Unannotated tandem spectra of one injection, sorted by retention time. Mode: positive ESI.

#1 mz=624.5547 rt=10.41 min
477.9877 | 5
540.0067 | 12
622.0280 | 100
623.0311 | 15

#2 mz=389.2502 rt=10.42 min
184.8975 | 5
262.1716 | 5
284.8081 | 4
316.1725 | 5
387.1996 | 6
387.2394 | 24
387.2692 | 16
389.2503 | 100

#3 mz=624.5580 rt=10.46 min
475.9929 | 4
477.9910 | 6
540.0043 | 11
622.0303 | 100
623.0334 | 16

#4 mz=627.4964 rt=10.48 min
133.0979 | 3
332.2368 | 4
557.4813 | 3
560.5077 | 3
561.5117 | 2
589.5176 | 3
590.5251 | 3
624.0438 | 4
625.4839 | 12
627.4968 | 100

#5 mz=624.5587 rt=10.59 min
540.0078 | 14
622.0292 | 100
623.0328 | 20

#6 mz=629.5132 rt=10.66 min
95.0886 | 8
111.1188 | 3
134.0219 | 3
176.0662 | 3
248.0230 | 3
248.1617 | 3
281.0639 | 3
355.0622 | 4
627.4968 | 32
629.5089 | 100

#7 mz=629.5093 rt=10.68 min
96.0865 | 6
234.9868 | 4
247.2318 | 4
329.1317 | 4
359.0478 | 5
366.2345 | 6
432.3003 | 4
559.5032 | 5
627.4968 | 48
629.5110 | 100

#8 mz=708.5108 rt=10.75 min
439.2024 | 14
495.2664 | 89
496.2698 | 20
551.3301 | 96
552.3334 | 33
607.3908 | 100
608.3945 | 35
663.4539 | 57
664.4564 | 24
665.4645 | 7

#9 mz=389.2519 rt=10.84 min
140.0736 | 8
161.0186 | 8
170.9144 | 6
261.1248 | 5
270.1030 | 7
273.1619 | 10
333.1516 | 6
387.2318 | 22
387.2575 | 19
389.2500 | 100

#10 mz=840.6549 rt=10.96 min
238.9857 | 4
241.9366 | 4
293.2442 | 5
345.2005 | 4
398.9226 | 5
437.1359 | 4
439.0376 | 4
510.9652 | 5
799.0033 | 5
840.6583 | 100

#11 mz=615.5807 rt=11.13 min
121.1014 | 6
175.0410 | 6
198.8667 | 8
209.0171 | 6
283.2570 | 5
301.0045 | 6
597.3130 | 6
599.0480 | 5
615.5816 | 100

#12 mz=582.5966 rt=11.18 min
201.1618 | 5
254.2460 | 8
281.2925 | 23
282.2801 | 100
283.2810 | 15
299.3089 | 25
300.3065 | 11
310.3172 | 7
537.5283 | 6
538.5343 | 5

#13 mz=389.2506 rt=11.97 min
80.9463 | 5
91.0545 | 8
162.9955 | 6
179.9191 | 6
222.0361 | 5
273.1156 | 6
387.1980 | 7
387.2394 | 22
387.2748 | 15
389.2516 | 100

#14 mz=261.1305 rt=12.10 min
109.0757 | 13
122.0724 | 8
123.0423 | 12
125.0809 | 8
133.1010 | 7
134.0988 | 7
183.0944 | 10
189.0850 | 7
204.1087 | 7
261.1320 | 100

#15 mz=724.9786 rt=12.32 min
582.0205 | 10
602.0218 | 7
681.9496 | 17
683.9507 | 21
685.9484 | 8
701.9608 | 100
702.9649 | 19
703.9575 | 45
711.9557 | 12
724.9780 | 9

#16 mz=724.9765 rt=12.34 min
582.0177 | 8
602.0239 | 5
681.9554 | 9
683.9499 | 24
685.9482 | 6
701.9609 | 100
702.9681 | 14
703.9589 | 44
711.9490 | 9
713.9588 | 7

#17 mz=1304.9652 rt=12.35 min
683.9504 | 12
685.9468 | 7
701.9612 | 100
702.9639 | 15
703.9601 | 43
711.9576 | 13
1304.9662 | 21

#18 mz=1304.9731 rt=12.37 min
683.9516 | 16
685.9445 | 5
701.9617 | 100
702.9640 | 11
703.9585 | 33
704.9582 | 4
711.9545 | 8
1304.9719 | 16

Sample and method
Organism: Mus musculus
Instrument: impact
Method: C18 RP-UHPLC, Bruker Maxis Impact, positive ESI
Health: healthy
Extract: methanol-water (1:1)
Material: caecum tissue
Dataset: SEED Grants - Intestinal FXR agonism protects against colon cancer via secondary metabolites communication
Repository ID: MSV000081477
